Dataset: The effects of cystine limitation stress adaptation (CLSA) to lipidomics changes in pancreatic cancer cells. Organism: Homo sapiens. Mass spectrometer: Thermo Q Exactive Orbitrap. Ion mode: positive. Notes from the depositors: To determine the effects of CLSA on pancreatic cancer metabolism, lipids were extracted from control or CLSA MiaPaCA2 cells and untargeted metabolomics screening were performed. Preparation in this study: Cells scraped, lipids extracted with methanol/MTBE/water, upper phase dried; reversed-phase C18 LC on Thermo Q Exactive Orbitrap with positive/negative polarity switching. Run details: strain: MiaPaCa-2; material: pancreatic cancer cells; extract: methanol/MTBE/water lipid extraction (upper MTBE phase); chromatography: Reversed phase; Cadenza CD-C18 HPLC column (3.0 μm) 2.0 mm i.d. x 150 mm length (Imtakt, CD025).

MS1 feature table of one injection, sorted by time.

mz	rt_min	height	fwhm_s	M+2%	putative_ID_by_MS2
850.7853	27.27	1.8e7	11	-
944.7700	27.27	9.0e6	11	-
836.7682	27.27	7.9e6	11	-
929.8362	27.27	7.5e6	36	-
860.7703	27.27	7.1e6	13	-
834.7551	27.27	6.6e6	11	-
920.7702	27.36	2.6e7	16	-
1004.8640	27.36	1.1e7	17	-
682.6707	27.36	8.9e6	8	-
894.7545	27.40	4.4e7	11	-
844.7387	27.40	2.3e7	23	-
837.5220	27.40	1.7e7	8	-
978.8483	27.40	1.3e7	13	-
928.8325	27.40	1.1e7	48	-
946.7857	27.44	2.1e7	13	-
868.7389	27.44	2.0e7	10	-
972.8016	27.44	1.2e7	10	-	C63H106NO6+
1030.8792	27.44	8.6e6	13	-
806.7235	27.53	1.3e7	12	23	TG 47:2, C50H92O6 [M+NH4]+
832.7391	27.53	1.2e7	14	-
780.7075	27.53	9.5e6	12	-	C48H94NO6+
858.7545	27.53	8.0e6	15	-	C54H100NO6+
864.8012	27.53	7.3e6	10	-
172.2061	27.53	7.2e6	316	-	C11H26N+
980.8640	27.56	2.9e7	11	-
1006.8794	27.56	1.7e7	15	28
966.8477	27.56	1.3e7	11	-
938.8174	27.56	1.1e7	16	-
1032.8948	27.56	6.7e6	11	-	C67H118NO6+
896.7704	27.60	7.4e7	12	-
870.7548	27.60	6.0e7	9	-	C55H96O6 [M+NH4]+
922.7857	27.60	4.6e7	15	23
954.8479	27.60	2.2e7	12	-
940.8319	27.60	1.3e7	11	-
912.8016	27.60	1.0e7	9	-
952.8327	27.60	8.7e6	18	-
992.8633	27.60	8.3e6	15	-
964.8325	27.60	7.2e6	23	-	C62H110NO6+
908.7700	27.63	6.2e6	8	-	C58H102NO6+
930.8483	27.66	5.1e7	16	19
888.8017	27.66	2.1e7	19	-
903.8209	27.66	8.9e6	22	-
820.7392	27.71	2.1e8	10	18
904.8328	27.71	6.2e7	10	22
873.7737	27.71	5.7e7	19	-
890.8165	27.71	2.6e7	14	-
862.7855	27.71	2.4e7	15	-
943.8518	27.71	7.6e6	20	-
846.7547	27.74	1.6e8	16	18
794.7235	27.78	1.2e8	8	18
878.8171	27.78	3.9e7	10	22
948.8017	27.78	3.3e7	10	-
864.8003	27.78	1.8e7	11	17
836.7670	27.78	1.7e7	16	-
1032.8951	27.78	7.2e6	12	-	C67H118NO6+
974.8166	27.78	7.0e6	19	-	C63H108NO6+
851.7897	27.78	6.7e6	10	-
910.7861	27.80	6.8e6	12	-
872.7702	27.84	1.0e8	19	-
922.7859	27.84	9.9e7	9	-
768.7078	27.84	3.8e7	9	-
956.8636	27.84	2.5e7	20	-
1006.8799	27.84	1.8e7	9	-
852.8008	27.84	1.6e7	9	-	C53H106NO6+
914.8170	27.84	1.1e7	22	-
964.8325	27.84	8.5e6	12	-	C62H110NO6+
884.7705	27.84	7.8e6	11	-
992.8637	27.84	7.0e6	12	-
956.8081	27.84	7.0e6	7	-
978.8462	27.84	6.2e6	14	-	C63H112NO6+
688.6029	27.87	4.3e7	9	14	CE 20:5, C47H74O2 [M+NH4]+
942.8480	27.87	1.5e7	20	-
860.7703	27.92	5.0e7	12	-	TG 51:3, C54H98O6 [M+NH4]+
896.7702	27.92	4.2e7	8	-
980.8640	27.92	1.4e7	12	-
1034.9110	27.92	1.0e7	10	-
834.7547	27.95	8.2e7	10	-	TG 49:2, C52H96O6 [M+NH4]+
950.8168	27.95	4.6e7	10	31
886.7860	27.95	2.6e7	10	-
966.8479	27.95	1.6e7	13	-
976.8323	27.95	6.6e6	15	-
924.8014	27.97	1.4e8	11	-
808.7390	27.97	4.3e7	11	-
1008.8952	27.97	3.5e7	11	25
982.8792	27.97	2.4e7	17	-
968.8629	27.97	1.3e7	17	-
994.8787	27.97	1.3e7	13	38
912.8010	27.97	8.1e6	17	-	C58H102O6 [M+NH4]+
898.7857	28.01	1.2e8	15	-
714.6185	28.01	1.0e8	7	15	CE 22:6, C49H76O2 [M+NH4]+
941.8356	28.01	9.4e6	21	-
369.3513	28.01	8.1e6	9	-
958.8795	28.05	6.2e7	13	-
944.8636	28.05	2.9e7	22	-
916.8335	28.05	2.7e7	13	-
970.8784	28.05	9.3e6	22	-
874.7860	28.09	2.9e8	15	19
900.8010	28.09	1.2e8	13	-
848.7704	28.12	4.7e8	11	18
932.8639	28.12	6.4e7	18	24
890.8156	28.12	3.3e7	20	-	C56H108NO6+
822.7548	28.17	3.9e8	6	17
906.8483	28.17	6.3e7	8	18
864.7982	28.17	3.5e7	15	-
892.8318	28.17	2.8e7	10	-
950.8170	28.20	6.3e6	6	-
796.7390	28.22	1.3e8	8	14	TG 46:0, C49H94O6 [M+NH4]+
716.6342	28.22	8.7e7	8	14	CE 22:5, C49H78O2 [M+NH4]+
880.8316	28.22	2.6e7	8	20
866.8153	28.22	1.6e7	8	-
853.8054	28.22	8.0e6	6	-
926.8171	28.26	8.6e7	12	-
888.8015	28.26	6.6e7	12	-	TG 53:3, C56H102O6 [M+NH4]+
914.8168	28.26	1.6e7	13	-
369.3515	28.26	1.4e7	8	-
1010.9111	28.26	1.2e7	10	-
862.7860	28.30	1.6e8	9	-
690.6185	28.30	5.4e7	10	13	CE 20:4, C47H76O2 [M+NH4]+
952.8325	28.30	2.5e7	13	-
836.7703	28.33	1.6e8	10	17
921.8669	28.33	2.8e7	10	-
908.8065	28.33	1.2e7	7	-
940.8325	28.33	7.1e6	10	-
902.8170	28.37	4.2e8	10	21
986.9109	28.37	6.8e7	8	21
928.8307	28.37	3.9e7	27	-	TG 56:4, C59H106O6 [M+NH4]+
944.8640	28.37	3.4e7	8	-
972.8954	28.37	3.0e7	11	-
1012.9217	28.37	7.0e6	13	-
882.7929	28.37	6.2e6	11	-
810.7548	28.42	1.1e7	13	21
876.8017	28.44	8.7e8	8	20	TG 52:2, C55H102O6 [M+NH4]+
960.8954	28.44	1.2e8	8	25
946.8794	28.44	6.1e7	15	-
918.8489	28.44	4.8e7	10	-
910.8225	28.48	1.3e7	9	-
666.6185	28.50	1.1e7	8	-	CE 18:2, C45H76O2 [M+NH4]+
850.7860	28.52	7.7e8	8	19
934.8797	28.52	1.2e8	8	23
920.8636	28.52	6.5e7	8	-	C58H114NO6+
892.8306	28.52	5.3e7	14	-	C56H110NO6+
692.6341	28.52	1.6e7	9	18
884.8064	28.52	1.2e7	11	-
916.8327	28.55	3.0e7	10	-
954.8480	28.55	1.5e7	14	-	C61H108O6 [M+NH4]+
824.7705	28.58	3.0e8	9	16
908.8636	28.58	5.5e7	9	22
718.6499	28.58	4.5e7	9	-	CE 22:4, C49H80O2 [M+NH4]+
880.8321	28.58	1.9e7	11	-
890.8172	28.63	1.2e8	11	-	C56H108NO6+
744.6656	28.63	3.2e7	8	-
860.8067	28.63	2.3e7	12	-
864.8016	28.67	1.6e8	10	22
834.7911	28.67	4.2e7	10	18	C53H100O5 [M+NH4]+
809.7788	28.67	1.9e7	10	-
918.8853	28.67	1.2e7	10	-
892.8691	28.67	1.1e7	7	-
930.8481	28.71	1.2e8	9	25
1014.9426	28.71	2.6e7	9	-
912.8378	28.71	2.1e7	9	-
956.8630	28.71	1.9e7	13	-
972.8950	28.71	1.3e7	9	-
1000.9262	28.71	1.2e7	12	-
904.8329	28.75	4.5e8	9	21
988.9266	28.75	9.7e7	9	22
974.9110	28.75	4.2e7	14	21
946.8796	28.75	3.9e7	10	-
838.7858	28.75	2.6e7	14	14	TG 49:0, C52H100O6 [M+NH4]+
982.8784	28.75	7.7e6	12	-
938.8533	28.75	6.2e6	13	-	C61H112NO5+
886.8225	28.79	1.3e7	13	-
962.9109	28.82	9.3e7	10	25
920.8638	28.82	5.1e7	10	-
948.8942	28.82	4.7e7	10	25
935.8829	28.82	2.1e7	10	-
945.8641	28.82	1.0e7	12	-
822.7915	28.82	6.8e6	7	-
878.8174	28.84	5.4e8	10	21	TG 52:1, C55H104O6 [M+NH4]+
944.8640	28.84	1.0e7	7	-
1319.2349	28.87	1.2e8	9	49
668.6342	28.87	7.2e7	9	12	CE 18:1, C45H78O2 [M+NH4]+
694.6499	28.87	1.6e7	9	-	CE 20:2, C47H80O2 [M+NH4]+
752.7283	28.87	1.4e7	9	-
1345.2499	28.87	1.4e7	7	54
710.6821	28.87	7.7e6	9	-
738.7127	28.87	7.5e6	11	-
852.8018	28.91	1.9e8	10	19
369.3516	28.91	1.1e8	12	6	C27H45+
862.8225	28.91	5.9e7	12	19
936.8948	28.91	3.9e7	10	15
918.8478	28.91	2.7e7	10	-	C58H112NO6+
922.8756	28.91	1.9e7	13	16
946.9170	28.91	1.0e7	14	-
888.8363	28.91	8.8e6	23	-
909.8664	28.91	7.2e6	10	-
1293.2194	28.96	3.2e7	8	54
746.6812	28.96	2.4e7	10	-	CE 24:4, C51H84O2 [M+NH4]+
720.6656	28.96	7.8e6	12	-	CE 22:3, C49H82O2 [M+NH4]+
836.8068	29.00	1.8e8	10	18
958.8794	29.00	4.7e7	13	28	TG 58:3, C61H112O6 [M+NH4]+
